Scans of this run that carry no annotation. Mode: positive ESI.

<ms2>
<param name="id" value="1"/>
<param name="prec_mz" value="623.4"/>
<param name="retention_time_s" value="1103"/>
<mass_to_charge>69.7 69.7 86.6 91.5 150.1 158.9 164.0 169.1 210.9 224.7 286.7 303.0 311.1 331.1 480.8 529.2 567.1 623.4</mass_to_charge>
<rel_int>6 4 4 4 6 5 4 10 5 6 4 4 5 4 7 5 5 100</rel_int>
</ms2>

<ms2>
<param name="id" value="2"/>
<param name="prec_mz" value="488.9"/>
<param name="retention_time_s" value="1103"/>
<mass_to_charge>159.0 189.0 191.9 197.9 216.7 240.9 282.7 302.1 336.3 488.6 488.8 488.9</mass_to_charge>
<rel_int>3 8 4 9 8 6 5 4 3 17 4 100</rel_int>
</ms2>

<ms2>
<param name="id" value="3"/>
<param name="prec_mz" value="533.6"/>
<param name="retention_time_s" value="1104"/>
<mass_to_charge>59.8 65.7 155.1 171.0 178.9 200.9 204.8 204.8 226.6 228.9 228.9 242.7 244.7 273.9 372.1 533.6 533.6 533.6</mass_to_charge>
<rel_int>4 1 3 3 4 4 2 4 4 4 3 4 2 2 2 3 3 100</rel_int>
</ms2>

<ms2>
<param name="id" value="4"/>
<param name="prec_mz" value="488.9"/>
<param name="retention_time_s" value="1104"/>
<mass_to_charge>81.5 81.6 91.5 98.5 112.4 123.3 134.2 146.1 150.0 157.0 176.9 197.9 216.7 251.9 344.3 373.5 488.9 488.9</mass_to_charge>
<rel_int>4 7 11 6 4 5 6 7 8 9 5 5 5 5 5 6 4 100</rel_int>
</ms2>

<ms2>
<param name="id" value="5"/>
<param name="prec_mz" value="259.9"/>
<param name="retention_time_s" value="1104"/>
<mass_to_charge>67.7 69.7 78.6 81.6 93.5 119.2 129.2 130.2 132.2 133.1 136.2 146.1 147.1 174.0 175.0 176.0 187.9 259.9</mass_to_charge>
<rel_int>6 6 7 6 6 6 8 8 6 6 6 67 53 10 19 8 17 100</rel_int>
</ms2>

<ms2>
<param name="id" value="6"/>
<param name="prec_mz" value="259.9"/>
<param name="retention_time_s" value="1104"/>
<mass_to_charge>55.8 104.4 105.4 118.3 129.2 130.2 133.2 146.1 147.1 148.1 170.0 175.0 187.9 210.9 259.9 259.9</mass_to_charge>
<rel_int>4 10 7 7 5 4 6 39 34 3 3 34 24 4 2 100</rel_int>
</ms2>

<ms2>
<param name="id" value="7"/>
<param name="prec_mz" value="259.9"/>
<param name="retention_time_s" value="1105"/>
<mass_to_charge>81.5 104.4 105.4 107.4 117.3 118.3 119.3 132.2 133.2 146.1 147.1 148.1 150.1 172.0 175.0 176.0 187.9 259.9</mass_to_charge>
<rel_int>7 6 8 6 8 6 6 12 6 42 32 15 8 9 25 7 19 100</rel_int>
</ms2>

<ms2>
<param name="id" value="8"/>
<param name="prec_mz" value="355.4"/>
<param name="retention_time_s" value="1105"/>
<mass_to_charge>55.8 61.8 67.7 81.6 83.5 85.6 97.5 99.5 102.4 113.4 129.2 131.2 140.2 143.2 153.1 158.0 222.7 355.4</mass_to_charge>
<rel_int>6 27 5 8 6 4 5 14 4 13 4 7 5 5 5 5 4 100</rel_int>
</ms2>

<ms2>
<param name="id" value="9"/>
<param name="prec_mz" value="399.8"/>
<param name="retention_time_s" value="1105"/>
<mass_to_charge>81.6 88.5 91.5 103.5 107.3 135.1 137.1 162.9 165.1 173.0 186.0 202.9 216.9 254.9 273.0 280.9 399.7 399.8</mass_to_charge>
<rel_int>11 3 3 3 2 3 2 2 5 2 2 2 3 2 3 2 2 100</rel_int>
</ms2>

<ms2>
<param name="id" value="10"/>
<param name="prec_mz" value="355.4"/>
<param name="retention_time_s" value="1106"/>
<mass_to_charge>61.8 71.7 75.7 77.6 77.6 81.5 91.5 99.5 101.4 111.4 113.4 117.3 127.3 129.2 131.2 150.1 194.9 355.4</mass_to_charge>
<rel_int>24 8 5 7 4 5 6 12 10 5 10 7 5 5 4 4 7 100</rel_int>
</ms2>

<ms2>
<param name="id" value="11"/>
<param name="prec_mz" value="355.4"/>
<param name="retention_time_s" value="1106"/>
<mass_to_charge>59.8 61.8 62.7 63.7 77.6 79.6 87.5 89.5 91.5 99.5 101.4 113.4 126.3 127.3 130.2 167.1 295.1 355.4</mass_to_charge>
<rel_int>7 61 8 9 9 8 8 17 15 20 25 15 8 9 7 8 7 100</rel_int>
</ms2>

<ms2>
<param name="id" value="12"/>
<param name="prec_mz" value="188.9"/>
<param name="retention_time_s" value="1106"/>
<mass_to_charge>57.8 60.8 79.6 89.5 91.5 91.5 105.4 118.3 119.3 128.2 129.2 134.2 142.2 144.2 145.1 169.0 171.0 189.0</mass_to_charge>
<rel_int>6 8 9 11 6 7 7 11 9 6 9 8 7 6 8 9 66 100</rel_int>
</ms2>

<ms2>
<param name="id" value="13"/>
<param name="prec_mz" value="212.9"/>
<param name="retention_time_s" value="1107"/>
<mass_to_charge>169.0 170.0 171.0 184.0 197.9 212.9</mass_to_charge>
<rel_int>45 51 11 5 43 100</rel_int>
</ms2>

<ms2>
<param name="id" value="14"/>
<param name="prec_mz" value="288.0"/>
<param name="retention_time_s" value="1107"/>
<mass_to_charge>67.7 70.7 78.6 98.5 105.4 116.3 131.2 133.2 142.2 146.1 147.1 148.1 185.5 186.9 187.9 247.7 287.7 288.0</mass_to_charge>
<rel_int>8 6 8 9 6 6 10 7 7 40 35 9 8 5 13 7 9 100</rel_int>
</ms2>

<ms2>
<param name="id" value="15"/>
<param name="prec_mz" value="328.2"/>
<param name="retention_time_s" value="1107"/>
<mass_to_charge>77.6 99.4 130.2 132.2 136.2 139.2 159.1 160.0 171.0 172.0 173.0 173.0 184.9 185.9 212.9 226.0 261.7 328.2</mass_to_charge>
<rel_int>7 12 8 4 5 5 88 5 5 61 4 4 10 4 5 5 5 100</rel_int>
</ms2>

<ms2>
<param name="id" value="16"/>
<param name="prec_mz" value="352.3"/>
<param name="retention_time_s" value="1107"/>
<mass_to_charge>61.8 67.7 81.6 91.5 94.5 95.5 95.5 101.4 108.4 119.3 123.3 136.2 150.1 165.1 193.9 194.9 209.9 210.9</mass_to_charge>
<rel_int>9 5 100 7 36 5 6 6 18 5 6 7 15 26 60 9 6 5</rel_int>
</ms2>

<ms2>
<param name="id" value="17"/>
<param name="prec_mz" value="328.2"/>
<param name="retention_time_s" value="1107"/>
<mass_to_charge>68.7 99.4 102.4 120.3 130.2 144.1 145.1 158.1 159.1 160.1 172.0 173.0 183.9 184.9 185.9 227.9 228.9 328.2</mass_to_charge>
<rel_int>3 7 3 4 8 3 8 9 57 8 53 10 5 3 8 5 4 100</rel_int>
</ms2>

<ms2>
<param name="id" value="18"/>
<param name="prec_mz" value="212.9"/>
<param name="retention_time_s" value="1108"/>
<mass_to_charge>70.7 95.4 98.5 109.4 114.3 118.3 128.2 143.2 144.2 154.9 169.0 170.0 171.0 197.9 198.9 212.9</mass_to_charge>
<rel_int>7 4 6 6 6 8 11 8 7 6 47 54 8 24 9 100</rel_int>
</ms2>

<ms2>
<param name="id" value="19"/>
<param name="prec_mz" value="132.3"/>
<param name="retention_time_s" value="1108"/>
<mass_to_charge>53.8 57.8 58.8 69.7 86.6 87.6</mass_to_charge>
<rel_int>16 13 14 25 100 13</rel_int>
</ms2>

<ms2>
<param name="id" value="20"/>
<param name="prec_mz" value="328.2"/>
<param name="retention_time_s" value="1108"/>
<mass_to_charge>77.6 99.4 109.4 120.3 130.2 131.2 144.1 145.1 158.1 159.1 160.1 172.0 173.0 183.9 184.9 185.9 187.0 328.2</mass_to_charge>
<rel_int>2 9 2 2 3 2 3 3 5 59 5 52 13 4 2 5 2 100</rel_int>
</ms2>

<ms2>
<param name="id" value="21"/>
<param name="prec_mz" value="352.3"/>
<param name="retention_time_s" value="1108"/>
<mass_to_charge>61.8 81.6 91.5 94.5 98.4 99.5 101.4 108.4 122.3 123.3 127.3 141.2 150.1 165.1 175.0 193.9 209.9 233.9</mass_to_charge>
<rel_int>5 100 9 27 5 5 14 7 5 10 6 6 5 18 6 84 14 5</rel_int>
</ms2>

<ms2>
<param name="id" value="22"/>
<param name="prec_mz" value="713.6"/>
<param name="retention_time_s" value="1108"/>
<mass_to_charge>57.8 91.5 133.2 135.2 170.9 193.9 198.7 217.7 226.7 373.4 377.5 381.5 389.2 546.3 567.4 568.4 571.2 713.6</mass_to_charge>
<rel_int>10 6 12 5 4 5 7 5 5 7 5 5 4 6 4 6 9 100</rel_int>
</ms2>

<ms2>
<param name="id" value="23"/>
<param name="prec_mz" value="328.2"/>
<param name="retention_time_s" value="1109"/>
<mass_to_charge>99.4 130.2 145.1 158.1 159.1 160.1 172.0 173.0 183.9 185.9 328.2</mass_to_charge>
<rel_int>3 7 2 3 65 4 53 6 2 4 100</rel_int>
</ms2>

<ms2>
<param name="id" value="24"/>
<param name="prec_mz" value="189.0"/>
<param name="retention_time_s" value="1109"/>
<mass_to_charge>55.8 68.7 77.6 90.5 90.5 93.5 100.5 117.3 118.3 118.3 129.2 131.2 144.2 148.1 168.0 169.0 171.0 189.0</mass_to_charge>
<rel_int>13 11 10 9 11 10 11 9 16 11 10 10 11 11 11 32 59 100</rel_int>
</ms2>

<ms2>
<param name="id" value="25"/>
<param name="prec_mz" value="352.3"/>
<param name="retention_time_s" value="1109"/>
<mass_to_charge>61.8 81.5 81.6 91.5 94.5 103.5 113.4 123.3 139.2 150.1 154.1 157.0 165.1 193.9 194.0 194.9 194.9 271.4</mass_to_charge>
<rel_int>21 15 100 16 57 16 13 13 14 26 21 14 19 77 22 13 15 13</rel_int>
</ms2>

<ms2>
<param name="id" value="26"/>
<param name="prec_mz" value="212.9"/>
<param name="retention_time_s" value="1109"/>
<mass_to_charge>107.4 115.3 141.2 144.1 144.2 154.1 169.0 169.4 170.0 197.9 212.9</mass_to_charge>
<rel_int>13 5 11 10 21 10 100 11 49 13 77</rel_int>
</ms2>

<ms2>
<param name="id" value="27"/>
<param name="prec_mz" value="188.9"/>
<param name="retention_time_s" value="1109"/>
<mass_to_charge>65.7 69.7 69.7 78.6 97.5 107.4 116.3 118.3 119.3 119.8 120.3 129.2 131.2 152.1 163.0 169.0 171.0 189.0</mass_to_charge>
<rel_int>6 4 4 4 4 4 5 12 4 5 3 5 4 3 4 4 37 100</rel_int>
</ms2>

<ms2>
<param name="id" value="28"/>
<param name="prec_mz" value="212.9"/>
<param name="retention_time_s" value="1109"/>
<mass_to_charge>104.4 118.3 128.2 130.2 140.2 144.1 155.1 168.0 169.0 170.0 171.0 197.9 198.9 212.9</mass_to_charge>
<rel_int>8 8 4 9 9 6 8 5 50 49 7 24 7 100</rel_int>
</ms2>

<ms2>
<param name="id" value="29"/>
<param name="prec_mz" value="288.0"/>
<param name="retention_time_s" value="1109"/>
<mass_to_charge>71.7 83.5 83.6 84.6 118.3 121.3 147.1 147.1 172.0 174.0 174.9 175.0 186.9 187.9 199.9 222.9 288.0 288.0</mass_to_charge>
<rel_int>12 8 11 16 16 10 11 26 12 14 15 56 8 37 8 10 100 19</rel_int>
</ms2>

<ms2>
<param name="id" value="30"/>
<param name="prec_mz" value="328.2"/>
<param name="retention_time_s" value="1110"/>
<mass_to_charge>99.4 120.3 130.2 144.1 145.1 146.1 158.1 159.1 160.1 172.0 173.0 186.0 199.9 241.9 328.2</mass_to_charge>
<rel_int>1 2 7 1 1 1 3 39 4 48 4 4 1 2 100</rel_int>
</ms2>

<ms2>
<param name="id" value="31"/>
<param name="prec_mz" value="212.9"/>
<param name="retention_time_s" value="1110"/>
<mass_to_charge>58.8 86.6 93.5 97.5 115.3 118.3 125.3 136.1 142.2 144.2 155.1 156.9 168.0 169.0 170.0 171.0 197.9 212.9</mass_to_charge>
<rel_int>13 8 8 6 10 6 10 9 17 23 7 8 15 34 45 7 27 100</rel_int>
</ms2>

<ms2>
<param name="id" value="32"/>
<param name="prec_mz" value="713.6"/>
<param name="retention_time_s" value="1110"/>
<mass_to_charge>91.5 136.2 158.9 162.0 226.7 270.7 293.0 302.8 309.9 368.1 407.8 449.8 452.3 490.4 568.4 641.7 678.7 713.6</mass_to_charge>
<rel_int>9 9 29 6 6 7 5 7 6 8 7 6 5 6 13 7 8 100</rel_int>
</ms2>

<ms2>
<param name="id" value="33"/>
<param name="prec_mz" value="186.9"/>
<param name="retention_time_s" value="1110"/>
<mass_to_charge>55.8 68.7 69.7 91.5 97.5 115.3 125.3 128.2 128.2 130.2 140.1 142.2 145.2 147.1 171.0 186.9 187.0 187.1</mass_to_charge>
<rel_int>7 14 10 14 16 9 13 6 5 22 23 9 7 10 10 100 16 11</rel_int>
</ms2>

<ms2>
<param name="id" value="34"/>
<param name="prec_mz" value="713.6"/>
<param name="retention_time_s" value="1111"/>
<mass_to_charge>81.6 83.6 109.4 165.1 171.0 226.7 232.6 308.9 322.8 385.5 395.6 482.7 488.3 508.6 567.3 620.6 713.6 713.8</mass_to_charge>
<rel_int>9 7 10 7 9 7 5 8 8 5 6 5 6 6 7 5 100 9</rel_int>
</ms2>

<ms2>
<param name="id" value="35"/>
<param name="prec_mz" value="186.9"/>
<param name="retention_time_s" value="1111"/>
<mass_to_charge>55.8 55.8 63.8 65.7 76.6 83.6 97.5 108.4 115.3 116.3 117.3 125.3 131.2 132.2 134.2 145.1 169.0 186.9</mass_to_charge>
<rel_int>6 6 7 10 4 7 5 6 6 23 5 12 4 5 5 5 8 100</rel_int>
</ms2>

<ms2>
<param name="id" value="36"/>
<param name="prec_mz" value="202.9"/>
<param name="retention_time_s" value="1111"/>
<mass_to_charge>102.5 105.4 130.2 130.2 138.2 158.0 176.0 184.9 185.5 185.9 202.9</mass_to_charge>
<rel_int>7 6 6 21 10 14 8 100 5 8 79</rel_int>
</ms2>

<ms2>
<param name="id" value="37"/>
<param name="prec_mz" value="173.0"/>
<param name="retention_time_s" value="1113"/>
<mass_to_charge>67.7 68.7 95.5 103.4 103.4 104.4 105.4 106.4 107.4 109.4 130.2 131.2 132.2 134.2 142.2 144.1 144.2 173.0</mass_to_charge>
<rel_int>20 5 6 6 6 5 6 5 5 13 8 5 5 6 6 16 5 100</rel_int>
</ms2>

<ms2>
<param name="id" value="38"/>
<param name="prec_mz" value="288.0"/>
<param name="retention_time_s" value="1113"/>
<mass_to_charge>78.6 103.4 117.3 131.2 132.2 133.2 140.2 144.1 146.1 147.1 174.9 175.0 176.0 185.9 187.9 201.9 245.6 288.0</mass_to_charge>
<rel_int>8 8 8 7 11 12 12 10 51 23 17 54 14 13 28 11 8 100</rel_int>
</ms2>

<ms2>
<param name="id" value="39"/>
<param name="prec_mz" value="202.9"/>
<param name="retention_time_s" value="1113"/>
<mass_to_charge>77.6 82.6 89.5 104.4 119.3 128.2 130.2 141.1 155.1 157.1 184.9 185.9 202.9</mass_to_charge>
<rel_int>10 14 16 10 8 11 15 6 5 10 100 6 31</rel_int>
</ms2>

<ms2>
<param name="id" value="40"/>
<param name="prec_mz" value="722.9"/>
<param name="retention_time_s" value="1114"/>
<mass_to_charge>55.8 67.7 69.7 81.6 83.6 93.5 95.5 101.5 111.4 135.1 193.0 237.0 247.0 339.3 578.6 579.6 580.6 675.1</mass_to_charge>
<rel_int>10 21 7 8 7 8 8 9 10 16 8 8 7 12 100 37 21 11</rel_int>
</ms2>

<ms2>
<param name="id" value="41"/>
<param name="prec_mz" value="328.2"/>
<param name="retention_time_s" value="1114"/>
<mass_to_charge>55.8 58.8 70.7 77.6 81.6 92.5 99.4 107.4 130.2 131.2 159.1 160.1 163.1 172.0 173.0 185.9 187.0 328.2</mass_to_charge>
<rel_int>4 5 6 9 4 4 19 4 9 5 61 11 5 71 5 9 5 100</rel_int>
</ms2>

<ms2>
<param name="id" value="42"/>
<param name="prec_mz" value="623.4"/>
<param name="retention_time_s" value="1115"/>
<mass_to_charge>81.6 89.5 91.5 95.5 170.0 223.9 226.7 272.9 288.0 346.9 366.4 371.4 505.1 621.4 623.4 623.6</mass_to_charge>
<rel_int>6 5 7 8 5 4 5 9 5 7 5 5 3 8 100 4</rel_int>
</ms2>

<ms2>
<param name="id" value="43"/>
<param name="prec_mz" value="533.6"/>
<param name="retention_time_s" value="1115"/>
<mass_to_charge>108.4 109.4 125.1 135.1 156.9 181.0 193.9 194.8 197.9 201.0 295.9 304.0 339.3 439.1 517.2 531.6 533.5 533.6</mass_to_charge>
<rel_int>2 5 3 3 2 3 2 10 3 2 2 3 3 3 3 2 2 100</rel_int>
</ms2>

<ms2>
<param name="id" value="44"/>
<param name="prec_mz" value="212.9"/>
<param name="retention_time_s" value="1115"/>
<mass_to_charge>93.5 113.4 115.3 140.2 144.1 144.2 155.1 169.0 169.2 170.0 170.6 171.0 171.5 184.9 197.9 198.9 209.9 212.9</mass_to_charge>
<rel_int>4 10 11 8 10 17 6 70 3 40 5 6 9 11 41 7 8 100</rel_int>
</ms2>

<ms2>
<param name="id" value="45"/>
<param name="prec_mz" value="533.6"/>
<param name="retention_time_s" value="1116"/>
<mass_to_charge>59.8 69.7 81.5 91.5 95.5 158.1 166.5 176.9 194.8 200.0 226.7 256.7 270.7 298.7 339.3 473.5 533.5 533.6</mass_to_charge>
<rel_int>5 2 3 3 5 3 3 4 27 3 4 3 2 3 3 4 5 100</rel_int>
</ms2>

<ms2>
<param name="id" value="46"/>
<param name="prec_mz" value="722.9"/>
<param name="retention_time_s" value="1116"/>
<mass_to_charge>55.8 57.8 67.7 68.7 69.7 95.5 99.4 121.3 222.9 238.0 242.7 265.0 282.1 397.4 450.2 514.7 578.6 579.6</mass_to_charge>
<rel_int>10 9 18 10 33 9 11 19 11 8 17 9 10 8 8 9 100 37</rel_int>
</ms2>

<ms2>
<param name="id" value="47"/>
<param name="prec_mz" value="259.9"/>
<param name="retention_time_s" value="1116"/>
<mass_to_charge>93.5 94.5 104.4 105.4 109.4 115.3 118.3 132.2 133.2 135.1 146.1 147.1 148.1 169.0 175.0 183.9 187.9 259.9</mass_to_charge>
<rel_int>2 2 9 3 2 2 7 3 3 3 10 4 3 2 13 3 4 100</rel_int>
</ms2>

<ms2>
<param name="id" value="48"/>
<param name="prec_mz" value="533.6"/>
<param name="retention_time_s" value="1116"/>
<mass_to_charge>68.2 93.5 97.5 194.8 198.8 208.9 339.3 440.2 492.9 533.6</mass_to_charge>
<rel_int>2 3 6 14 3 3 5 3 3 100</rel_int>
</ms2>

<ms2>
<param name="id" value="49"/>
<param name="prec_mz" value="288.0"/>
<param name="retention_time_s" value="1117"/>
<mass_to_charge>59.8 91.5 104.4 118.3 129.2 132.2 146.1 147.1 148.1 158.1 159.1 160.1 175.0 176.0 177.0 185.9 187.9 288.0</mass_to_charge>
<rel_int>11 9 10 10 9 8 40 34 8 9 9 11 12 17 10 10 29 100</rel_int>
</ms2>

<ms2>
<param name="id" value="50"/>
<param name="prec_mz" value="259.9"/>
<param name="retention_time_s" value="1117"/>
<mass_to_charge>70.7 93.5 104.4 118.3 119.3 130.2 133.2 136.1 142.2 144.2 146.1 147.1 158.1 174.0 175.0 187.9 242.9 259.9</mass_to_charge>
<rel_int>3 6 11 4 3 12 4 4 10 5 31 20 4 4 12 9 4 100</rel_int>
</ms2>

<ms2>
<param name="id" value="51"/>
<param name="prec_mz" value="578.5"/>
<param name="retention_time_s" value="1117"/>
<mass_to_charge>79.6 111.4 125.1 132.3 143.0 151.0 158.1 159.0 177.0 216.7 239.0 257.7 301.7 336.2 476.7 544.3 576.5 578.5</mass_to_charge>
<rel_int>9 8 5 5 5 4 5 7 4 4 6 5 6 5 4 14 4 100</rel_int>
</ms2>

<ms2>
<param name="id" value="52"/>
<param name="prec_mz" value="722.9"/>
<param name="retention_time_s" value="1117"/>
<mass_to_charge>55.8 69.7 70.7 81.5 81.6 82.6 83.6 93.5 95.5 135.1 162.9 195.9 226.7 309.2 578.6 579.6 580.6 666.8</mass_to_charge>
<rel_int>13 30 12 9 17 13 9 18 21 10 9 10 12 11 100 45 50 16</rel_int>
</ms2>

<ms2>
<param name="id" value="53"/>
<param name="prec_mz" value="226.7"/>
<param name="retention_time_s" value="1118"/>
<mass_to_charge>72.7 81.6 86.6 91.5 95.5 99.4 117.2 117.4 128.2 138.2 144.2 158.9 185.0 194.0</mass_to_charge>
<rel_int>5 13 9 100 12 9 10 5 8 8 9 14 10 9</rel_int>
</ms2>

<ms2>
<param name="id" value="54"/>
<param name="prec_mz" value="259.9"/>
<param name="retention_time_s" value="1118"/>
<mass_to_charge>78.6 104.4 128.2 129.2 130.2 130.2 133.2 137.2 146.1 147.1 156.1 160.1 172.0 175.0 176.0 185.9 187.9 259.9</mass_to_charge>
<rel_int>12 22 4 5 8 5 6 5 47 44 4 9 5 19 9 7 15 100</rel_int>
</ms2>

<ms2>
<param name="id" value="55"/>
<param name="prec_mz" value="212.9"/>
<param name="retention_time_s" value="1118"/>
<mass_to_charge>58.8 69.7 84.6 93.5 120.3 121.3 139.2 142.2 143.2 155.1 169.0 170.0 171.0 197.9 212.9</mass_to_charge>
<rel_int>9 7 6 6 7 7 6 7 6 5 92 36 14 15 100</rel_int>
</ms2>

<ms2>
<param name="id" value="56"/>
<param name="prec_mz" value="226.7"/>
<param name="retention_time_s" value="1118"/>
<mass_to_charge>71.7 73.6 73.7 91.5 98.5 125.3 134.2 143.0 150.1 157.0 162.1 166.0 176.0 183.9 196.9</mass_to_charge>
<rel_int>9 9 6 100 15 17 14 12 12 8 8 11 12 10 8</rel_int>
</ms2>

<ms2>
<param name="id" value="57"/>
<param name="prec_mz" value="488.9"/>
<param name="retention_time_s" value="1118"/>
<mass_to_charge>45.9 71.7 99.4 99.5 151.0 155.0 157.0 166.1 214.7 214.9 216.7 261.0 313.2 314.2 315.2 355.4 409.8 488.9</mass_to_charge>
<rel_int>4 5 4 3 4 5 13 4 3 3 7 5 7 5 3 3 3 100</rel_int>
</ms2>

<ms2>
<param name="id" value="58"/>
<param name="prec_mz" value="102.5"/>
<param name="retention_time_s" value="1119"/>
<mass_to_charge>46.9 50.3 56.3 58.8 60.8 61.7 61.7 68.2 69.2 69.2 70.7 74.7 75.7 84.6 102.5</mass_to_charge>
<rel_int>10 19 9 10 7 5 8 19 11 4 7 35 7 8 100</rel_int>
</ms2>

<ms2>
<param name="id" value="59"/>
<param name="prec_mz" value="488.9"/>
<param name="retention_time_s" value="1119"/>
<mass_to_charge>65.7 68.7 71.7 81.6 84.6 95.5 96.5 99.4 139.2 157.0 158.9 193.9 226.7 281.8 313.2 314.2 315.2 488.9</mass_to_charge>
<rel_int>4 5 6 4 5 4 7 7 6 5 6 6 9 4 10 12 6 100</rel_int>
</ms2>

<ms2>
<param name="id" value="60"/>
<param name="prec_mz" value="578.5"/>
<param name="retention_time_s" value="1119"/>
<mass_to_charge>91.5 95.5 119.3 139.2 156.9 224.7 226.7 354.0 385.5 399.7 559.1 576.4 578.5 578.6</mass_to_charge>
<rel_int>4 6 6 5 4 6 3 7 3 6 5 6 100 3</rel_int>
</ms2>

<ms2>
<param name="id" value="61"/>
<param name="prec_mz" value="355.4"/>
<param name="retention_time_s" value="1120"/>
<mass_to_charge>57.8 61.8 86.6 89.5 91.5 95.5 99.5 101.4 111.4 111.4 113.4 131.2 136.2 147.1 157.0 158.9 168.1 355.4</mass_to_charge>
<rel_int>9 75 8 10 14 9 21 16 14 11 22 11 8 8 9 8 8 100</rel_int>
</ms2>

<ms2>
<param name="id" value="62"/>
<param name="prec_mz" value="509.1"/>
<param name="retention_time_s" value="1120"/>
<mass_to_charge>83.5 89.6 133.2 176.9 177.9 178.9 194.8 226.7 237.9 239.0 268.8 290.9 313.2 314.2 415.9 507.0 509.1 509.3</mass_to_charge>
<rel_int>11 9 11 30 19 25 100 9 9 8 8 11 50 10 20 13 99 7</rel_int>
</ms2>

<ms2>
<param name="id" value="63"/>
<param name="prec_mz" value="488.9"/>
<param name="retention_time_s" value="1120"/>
<mass_to_charge>58.8 67.7 71.7 71.7 72.7 81.5 99.4 122.3 144.2 155.0 164.0 226.7 284.9 313.2 314.2 315.2 324.9 488.9</mass_to_charge>
<rel_int>8 7 7 6 7 7 7 6 7 12 7 7 6 17 20 8 7 100</rel_int>
</ms2>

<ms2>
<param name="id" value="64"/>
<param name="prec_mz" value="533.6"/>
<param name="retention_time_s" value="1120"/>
<mass_to_charge>55.8 57.8 70.7 90.5 125.1 174.0 184.9 194.8 198.8 199.8 320.1 339.2 339.3 439.1 499.0 531.5 533.6 534.0</mass_to_charge>
<rel_int>10 13 8 13 9 12 11 91 11 8 13 12 13 11 11 9 100 9</rel_int>
</ms2>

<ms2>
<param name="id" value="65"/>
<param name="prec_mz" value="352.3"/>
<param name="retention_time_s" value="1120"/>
<mass_to_charge>59.8 71.7 81.5 81.6 94.5 95.5 99.5 108.4 113.4 122.3 123.3 125.3 150.1 159.1 165.1 191.9 193.9 216.7</mass_to_charge>
<rel_int>9 4 6 100 13 8 10 7 9 8 7 4 12 4 26 4 59 4</rel_int>
</ms2>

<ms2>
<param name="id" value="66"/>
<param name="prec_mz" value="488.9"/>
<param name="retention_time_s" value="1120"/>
<mass_to_charge>57.8 58.8 65.7 68.7 81.5 85.6 91.5 92.5 99.4 124.3 155.0 157.0 165.1 192.9 193.9 313.2 488.9 488.9</mass_to_charge>
<rel_int>7 7 7 6 10 7 6 7 13 7 10 6 9 8 12 7 6 100</rel_int>
</ms2>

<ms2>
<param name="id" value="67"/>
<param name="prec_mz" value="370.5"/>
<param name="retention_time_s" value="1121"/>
<mass_to_charge>116.3 130.2 144.1 144.1 145.1 158.1 159.1 172.0 175.0 176.0 184.8 187.9 195.9 209.9 213.9 308.2 370.5 370.5</mass_to_charge>
<rel_int>11 17 7 6 6 18 38 28 14 16 7 15 9 6 7 10 100 7</rel_int>
</ms2>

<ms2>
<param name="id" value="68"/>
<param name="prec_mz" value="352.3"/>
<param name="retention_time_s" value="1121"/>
<mass_to_charge>61.8 81.5 81.6 94.5 108.4 109.4 127.3 129.2 136.2 146.2 150.1 157.0 165.1 166.1 193.9 197.9 209.9 222.9</mass_to_charge>
<rel_int>17 19 100 16 11 18 10 10 14 9 14 10 20 8 61 8 13 8</rel_int>
</ms2>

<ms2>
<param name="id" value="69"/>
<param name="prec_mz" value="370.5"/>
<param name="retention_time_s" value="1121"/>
<mass_to_charge>69.7 80.6 108.3 115.3 123.3 130.2 158.1 159.1 162.0 164.9 172.0 181.0 183.9 186.0 187.9 199.9 242.7 370.5</mass_to_charge>
<rel_int>11 14 9 13 12 16 40 60 12 11 28 10 14 22 11 13 10 100</rel_int>
</ms2>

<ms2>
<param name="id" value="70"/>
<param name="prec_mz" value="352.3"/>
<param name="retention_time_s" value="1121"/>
<mass_to_charge>61.8 81.6 81.6 91.5 94.5 99.5 108.4 117.3 122.3 150.1 151.1 165.1 183.0 191.9 193.9 209.9 227.0 267.0</mass_to_charge>
<rel_int>32 100 15 12 60 18 14 20 27 70 18 17 12 13 91 21 12 12</rel_int>
</ms2>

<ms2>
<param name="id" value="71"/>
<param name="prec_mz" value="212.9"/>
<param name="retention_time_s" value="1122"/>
<mass_to_charge>68.7 81.5 109.4 117.3 118.3 128.2 140.2 143.0 144.2 152.1 153.1 155.1 155.1 169.0 170.0 171.0 197.9 212.9</mass_to_charge>
<rel_int>8 14 16 6 12 13 10 8 16 17 16 5 12 56 100 9 45 87</rel_int>
</ms2>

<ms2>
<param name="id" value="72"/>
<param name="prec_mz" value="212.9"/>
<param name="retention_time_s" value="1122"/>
<mass_to_charge>54.8 93.5 112.3 144.1 144.2 154.5 155.1 169.0 170.0 171.0 197.9 197.9 212.9</mass_to_charge>
<rel_int>9 11 6 6 18 5 9 31 32 7 23 8 100</rel_int>
</ms2>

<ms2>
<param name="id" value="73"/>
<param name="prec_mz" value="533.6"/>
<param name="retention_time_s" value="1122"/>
<mass_to_charge>55.8 69.7 85.6 129.1 133.1 194.8 197.9 198.8 199.8 208.9 224.7 250.9 329.9 339.3 438.1 439.1 488.8 533.6</mass_to_charge>
<rel_int>8 9 7 5 6 22 5 10 8 6 4 4 6 6 6 5 4 100</rel_int>
</ms2>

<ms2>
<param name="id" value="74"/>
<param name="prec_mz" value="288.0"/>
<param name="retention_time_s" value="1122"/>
<mass_to_charge>91.5 104.4 104.4 110.4 119.3 130.2 133.2 139.1 139.2 140.2 146.1 147.1 148.1 175.0 175.9 176.0 187.9 288.0</mass_to_charge>
<rel_int>10 12 12 15 8 8 8 5 10 8 24 21 5 27 6 11 23 100</rel_int>
</ms2>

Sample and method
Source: Pseudomonas aeruginosa
MS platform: timsTOF Pro
Time: grown to OD600 about 2
Strain: isolate MHH16050
Material: bacterial cell pellet
Method: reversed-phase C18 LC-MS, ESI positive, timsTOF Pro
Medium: LB medium
Extract: methanol
Dataset: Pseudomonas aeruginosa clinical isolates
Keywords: Pseudomonas aeruginosa
